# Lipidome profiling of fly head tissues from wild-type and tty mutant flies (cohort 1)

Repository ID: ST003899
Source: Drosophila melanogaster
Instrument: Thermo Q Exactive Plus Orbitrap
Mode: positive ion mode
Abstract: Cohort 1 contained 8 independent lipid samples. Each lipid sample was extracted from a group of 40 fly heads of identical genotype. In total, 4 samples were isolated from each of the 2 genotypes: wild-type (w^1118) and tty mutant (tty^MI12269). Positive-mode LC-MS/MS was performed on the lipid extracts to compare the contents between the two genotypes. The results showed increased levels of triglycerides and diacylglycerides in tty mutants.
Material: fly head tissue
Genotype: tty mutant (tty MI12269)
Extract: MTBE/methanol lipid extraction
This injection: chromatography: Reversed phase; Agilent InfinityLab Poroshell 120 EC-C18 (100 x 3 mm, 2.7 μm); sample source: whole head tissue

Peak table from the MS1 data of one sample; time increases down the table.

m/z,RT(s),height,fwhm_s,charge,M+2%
895.473,713,1.8e5,9,-,-
365.341,713,1.4e5,17,-,-
327.317,713,1.2e5,9,-,-
902.575,713,9.7e4,10,1,-
346.295,713,5.5e4,15,-,-
674.475,714,2.6e5,16,1,-
501.462,714,1.4e5,11,1,-
838.522,714,8.9e4,11,1,-
682.486,714,7.1e4,7,-,-
515.478,714,6.6e4,10,-,-
714.506,714,5.4e4,20,-,-
810.511,714,4.8e4,9,-,-
660.504,714,1.7e5,11,1,-
356.352,714,7.4e4,16,-,-
754.463,715,6.2e4,12,-,-
860.504,715,6.0e4,12,-,-
827.464,715,1.3e5,12,-,-
702.515,715,5.8e4,8,-,-
745.484,715,5.5e4,15,-,-
601.306,715,5.0e4,14,-,-
323.331,715,4.8e4,39,-,-
812.527,716,9.8e4,16,-,-
752.528,716,9.3e4,11,1,-
498.451,716,8.3e4,13,1,-
610.444,716,5.8e4,13,-,-
369.373,716,8.0e4,13,-,-
454.462,716,6.0e4,30,-,-
359.294,717,1.9e5,10,1,-
795.501,717,7.5e4,10,-,-
758.569,717,5.8e4,16,-,-
437.435,717,5.6e4,6,-,-
589.450,717,4.7e4,11,-,-
730.546,717,3.9e5,12,1,19
719.486,717,2.4e5,10,1,-
741.467,717,2.2e5,11,-,-
642.494,717,6.6e4,11,-,-
827.555,717,6.3e4,9,-,-
757.442,717,6.1e4,6,-,-
730.502,717,5.7e4,12,-,-
416.243,717,5.4e4,38,-,-
